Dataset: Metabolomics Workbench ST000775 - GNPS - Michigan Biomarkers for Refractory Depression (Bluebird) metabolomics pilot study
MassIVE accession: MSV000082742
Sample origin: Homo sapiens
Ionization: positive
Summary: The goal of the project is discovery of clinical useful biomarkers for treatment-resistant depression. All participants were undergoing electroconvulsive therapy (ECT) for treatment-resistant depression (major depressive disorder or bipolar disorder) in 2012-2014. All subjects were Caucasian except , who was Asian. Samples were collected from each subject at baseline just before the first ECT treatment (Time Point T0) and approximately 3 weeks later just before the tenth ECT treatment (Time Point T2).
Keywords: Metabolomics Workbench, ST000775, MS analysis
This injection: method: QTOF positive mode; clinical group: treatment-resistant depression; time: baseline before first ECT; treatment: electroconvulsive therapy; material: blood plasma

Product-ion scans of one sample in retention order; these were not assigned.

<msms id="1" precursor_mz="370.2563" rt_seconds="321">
<mz>370.2585 162.9456 361.2498 262.2521 118.9229 222.0209 240.0394 136.9297 86.0916 353.3445 184.0725 340.7187 294.2141 180.9490 355.2638 55.0565 135.9241 252.1479 104.1230 335.3281 166.0663 147.1298 95.0845 104.1007 361.2877 317.1959 266.1579 180.9689 79.0519</mz>
<intensity>100 36 22 20 11 7 7 5 4 4 4 3 3 3 3 2 2 2 2 2 2 2 2 1 1 1 1 1 1</intensity>
</msms>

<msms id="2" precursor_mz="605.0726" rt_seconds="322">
<mz>411.0458 217.0187 411.0775</mz>
<intensity>100 96 7</intensity>
</msms>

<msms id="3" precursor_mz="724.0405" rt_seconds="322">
<mz>664.4650 540.4726 665.4702 541.4779 146.9817 724.0300</mz>
<intensity>100 81 37 31 3 2</intensity>
</msms>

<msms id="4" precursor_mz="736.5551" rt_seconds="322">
<mz>678.5142 736.5611 184.0744 540.4748 541.4850 719.5305 665.4531 339.2962</mz>
<intensity>100 36 29 10 8 6 5 4</intensity>
</msms>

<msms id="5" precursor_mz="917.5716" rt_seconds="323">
<mz>723.5381 664.4673 917.5682 540.4727</mz>
<intensity>100 15 14 5</intensity>
</msms>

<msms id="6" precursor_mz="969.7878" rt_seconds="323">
<mz>969.7946 657.4774 952.7603 233.1738 175.1324 952.8022 291.2141 723.5500 821.5488 724.5462 407.2965 723.5129 775.5007 779.4944 349.2509 774.5690</mz>
<intensity>100 95 26 6 6 4 4 4 4 4 4 3 3 2 2 2</intensity>
</msms>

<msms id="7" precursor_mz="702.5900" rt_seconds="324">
<mz>184.0739 185.0766 684.5488 125.0000 700.3156</mz>
<intensity>100 23 5 4 3</intensity>
</msms>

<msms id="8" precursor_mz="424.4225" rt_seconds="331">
<mz>364.2571 355.2532 364.7584 59.0635 162.9481 250.2572 418.1947 239.1459 222.0142 89.0607 373.2723 407.3408 394.2737 239.1592 355.2838 355.7503 355.7593 418.2150 407.2586 166.0710 133.0877 118.9199</mz>
<intensity>100 31 26 20 17 12 9 8 6 5 5 5 5 4 4 3 3 3 3 2 2 2</intensity>
</msms>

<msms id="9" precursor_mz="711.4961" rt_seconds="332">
<mz>652.4658 528.4739</mz>
<intensity>100 64</intensity>
</msms>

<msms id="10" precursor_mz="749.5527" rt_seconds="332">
<mz>749.5502 690.4820 691.5634 566.4886 184.0737 690.5685 185.0751 711.5385 719.5286 528.4786 652.4674 186.0758 689.9755 747.1526 146.9837</mz>
<intensity>100 22 19 16 7 2 2 2 2 1 1 1 1 1 1</intensity>
</msms>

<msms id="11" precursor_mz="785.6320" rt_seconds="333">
<mz>727.5709 184.0730 768.5547 310.3099 361.2708 599.5157 768.5075 767.5327 750.5350 602.4887 726.4863 774.5615 778.5236 652.4875 727.4946 185.0746</mz>
<intensity>100 55 23 20 8 4 4 3 3 3 3 3 3 3 2 2</intensity>
</msms>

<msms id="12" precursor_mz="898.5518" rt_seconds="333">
<mz>704.5201 898.5558 184.0719 799.5850 838.5378 838.3916 452.3882 799.5488</mz>
<intensity>100 56 16 6 5 3 2 2</intensity>
</msms>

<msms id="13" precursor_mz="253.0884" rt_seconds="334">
<mz>195.0369 116.9687 59.0633 134.9784 114.9527 88.9376 152.9906</mz>
<intensity>100 74 40 7 4 3 2</intensity>
</msms>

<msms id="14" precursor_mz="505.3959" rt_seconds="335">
<mz>59.0632 505.3950 445.3696 470.3641 195.0417 429.3797 488.2831 58.8928 167.0672 447.4251 165.1029</mz>
<intensity>100 65 13 5 5 5 4 4 4 3 2</intensity>
</msms>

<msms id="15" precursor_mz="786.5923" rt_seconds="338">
<mz>786.5935 184.0727 728.5699 728.5197 601.5182 311.3139 310.3124 769.5693 727.5784 776.5180 726.5493 768.4825 752.5139 645.5027 185.0809 124.9976 727.4413 717.4448 645.4639 450.3103 727.5470 776.5416 770.4968 754.5342 711.5250 645.4811 361.2734 163.1580 450.3348 769.6019 752.5023 185.0678</mz>
<intensity>100 21 16 9 9 5 4 4 2 2 2 1 1 1 1 1 1 1 1 1 1 1 1 1 1 1 1 1 1 1 1 1</intensity>
</msms>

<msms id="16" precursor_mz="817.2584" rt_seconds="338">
<mz>730.5411 59.0631 184.0744 759.5688 758.5546 219.1694 800.5344 179.1128 757.4232 623.0460 195.0373 470.2374 605.0339 800.4657 752.5313 741.5646 569.4432 429.3733 371.0562 758.4567 730.5889</mz>
<intensity>100 30 25 20 18 15 8 7 7 6 6 5 5 5 5 5 4 4 3 3 2</intensity>
</msms>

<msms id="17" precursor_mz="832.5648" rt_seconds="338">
<mz>832.5657 774.5601 184.0722 687.4814 647.4408 607.4177 733.5516 788.4968 636.4203 550.3464 222.0872 537.3441 786.5543 752.4954 686.4874 604.2820 693.4711 732.5872 752.5332 676.4533 754.5131 606.4099 732.4756 829.9055 730.5202 815.4469 686.4641 592.3983 814.6083 676.4301 606.4294 207.9958 502.3158 732.4453 730.5466 352.1899</mz>
<intensity>100 41 23 12 6 4 3 3 3 3 3 3 2 2 2 2 2 2 2 2 2 1 1 1 1 1 1 1 1 1 1 1 1 1 1 1</intensity>
</msms>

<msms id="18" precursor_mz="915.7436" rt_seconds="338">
<mz>469.3636 721.5718 753.5182 855.4703 855.5037 730.5453 720.5668 451.3740 591.2462 853.4859 871.4489 857.5786 753.5436 915.7548 184.0797</mz>
<intensity>100 16 7 5 4 3 3 3 3 3 2 2 2 2 2</intensity>
</msms>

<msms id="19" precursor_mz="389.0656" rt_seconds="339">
<mz>195.0365 116.9681 371.0546 389.0636 134.9783</mz>
<intensity>100 31 22 6 4</intensity>
</msms>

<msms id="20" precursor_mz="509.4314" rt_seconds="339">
<mz>509.4339 59.0631 451.3770 195.0347 409.3260 165.0897 307.2330 391.3091 261.1879 315.1074 279.2003 263.2641 205.1208 181.0787 177.0899 127.1463 100.1161</mz>
<intensity>100 47 38 10 7 7 4 3 3 2 2 2 1 1 1 1 1</intensity>
</msms>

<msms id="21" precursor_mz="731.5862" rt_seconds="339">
<mz>184.0735 185.0762 729.1934 124.9994</mz>
<intensity>100 25 5 4</intensity>
</msms>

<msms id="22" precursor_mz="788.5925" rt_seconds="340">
<mz>730.5366 184.0734 788.5897</mz>
<intensity>100 17 17</intensity>
</msms>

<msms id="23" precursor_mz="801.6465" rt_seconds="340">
<mz>219.1731 801.6369 184.0730 743.5363 784.5364 783.5816 784.4735 203.1376 503.2812 185.0809 784.5092 742.5372 742.4447 776.5079 601.5073</mz>
<intensity>100 77 29 27 8 6 4 3 3 3 3 3 2 2 2</intensity>
</msms>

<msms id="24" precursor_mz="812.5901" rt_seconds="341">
<mz>754.5357 812.5861 184.0732 627.5301 752.5143</mz>
<intensity>100 34 16 3 2</intensity>
</msms>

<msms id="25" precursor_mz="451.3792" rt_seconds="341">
<mz>451.3790 177.0888 265.1823 409.3300 165.0930 367.1903 59.0629 293.2112 71.0869 151.0774 373.3143 391.3299 335.2528 173.0935 279.1900 391.3119 99.1151 207.1323 330.9579 307.2329 306.8972 289.2123 85.1003 390.9867 179.1075 175.1481 127.1467 223.1372 57.0718 330.9296 279.2001 251.1717 233.1547 367.2152 181.0905 390.9749</mz>
<intensity>100 52 49 42 39 33 33 30 23 22 22 20 18 17 17 16 16 14 12 12 12 11 11 10 9 9 7 7 7 6 6 5 5 5 4 3</intensity>
</msms>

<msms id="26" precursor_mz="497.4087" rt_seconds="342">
<mz>497.4089 165.0918 69.0470 184.0788 429.3809 185.0749 283.1790 133.0835 59.0648</mz>
<intensity>100 27 11 8 5 4 3 2 1</intensity>
</msms>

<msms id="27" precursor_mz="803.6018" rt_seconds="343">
<mz>219.1750 220.1784 786.5325 744.4632 620.4711 221.1811 184.0734 743.4680 619.4719 730.4615 203.1432 598.4931</mz>
<intensity>100 79 27 27 24 19 12 3 3 3 2 2</intensity>
</msms>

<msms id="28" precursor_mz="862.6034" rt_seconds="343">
<mz>804.5528 862.5959 184.0730</mz>
<intensity>100 23 12</intensity>
</msms>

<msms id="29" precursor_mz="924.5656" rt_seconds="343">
<mz>730.5378 924.5656 184.0735</mz>
<intensity>100 29 12</intensity>
</msms>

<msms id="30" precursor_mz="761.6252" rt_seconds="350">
<mz>703.5746 184.0732</mz>
<intensity>100 30</intensity>
</msms>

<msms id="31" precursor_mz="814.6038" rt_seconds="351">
<mz>756.5516 184.0739 814.6055</mz>
<intensity>100 14 14</intensity>
</msms>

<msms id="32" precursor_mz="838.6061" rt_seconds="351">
<mz>780.5529 838.6085 184.0741</mz>
<intensity>100 14 13</intensity>
</msms>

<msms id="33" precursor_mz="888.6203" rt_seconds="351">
<mz>830.5688 888.6233 184.0732</mz>
<intensity>100 16 11</intensity>
</msms>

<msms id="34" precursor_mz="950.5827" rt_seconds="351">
<mz>756.5521 950.5813 184.0724</mz>
<intensity>100 21 11</intensity>
</msms>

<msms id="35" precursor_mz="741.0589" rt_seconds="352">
<mz>725.5541 703.5749 184.0737 666.4787 682.4584 542.4919 719.4598 595.4675 741.0508 726.5558 558.4507 704.5771 600.4918 719.5049 667.4856 682.4238 726.5319 502.5041 125.0006 599.4832 543.5076 503.2846 520.5122 685.5324</mz>
<intensity>100 66 53 29 27 24 15 14 13 6 5 5 4 4 3 3 3 3 3 2 2 2 2 2</intensity>
</msms>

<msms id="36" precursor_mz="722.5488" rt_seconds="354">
<mz>722.5465 520.5109 502.4987 693.0077 682.4495 462.7967 280.2617 184.0714 521.5109 693.5148 264.2715 656.4278 683.4550 652.4526 693.4899 503.4979 720.2432 703.5568 463.3086 346.0098 697.4877 693.5389</mz>
<intensity>100 10 10 7 4 2 2 2 2 1 1 1 1 1 1 1 1 1 1 1 1 1</intensity>
</msms>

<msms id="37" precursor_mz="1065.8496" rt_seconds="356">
<mz>703.5732 725.5549 1065.8406 184.0732 666.4844 704.5729 780.5771 704.6016 666.5167 726.5294 542.4762</mz>
<intensity>100 73 26 20 17 5 4 3 3 2 2</intensity>
</msms>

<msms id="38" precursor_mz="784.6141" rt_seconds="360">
<mz>184.0741 185.0770 186.0782 782.0527 125.0005</mz>
<intensity>100 36 15 6 3</intensity>
</msms>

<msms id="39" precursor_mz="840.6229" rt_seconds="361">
<mz>782.5651 840.6180 184.0738</mz>
<intensity>100 14 13</intensity>
</msms>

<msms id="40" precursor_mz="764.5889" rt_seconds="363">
<mz>706.5347 623.5019 184.0732 337.2721</mz>
<intensity>100 59 26 4</intensity>
</msms>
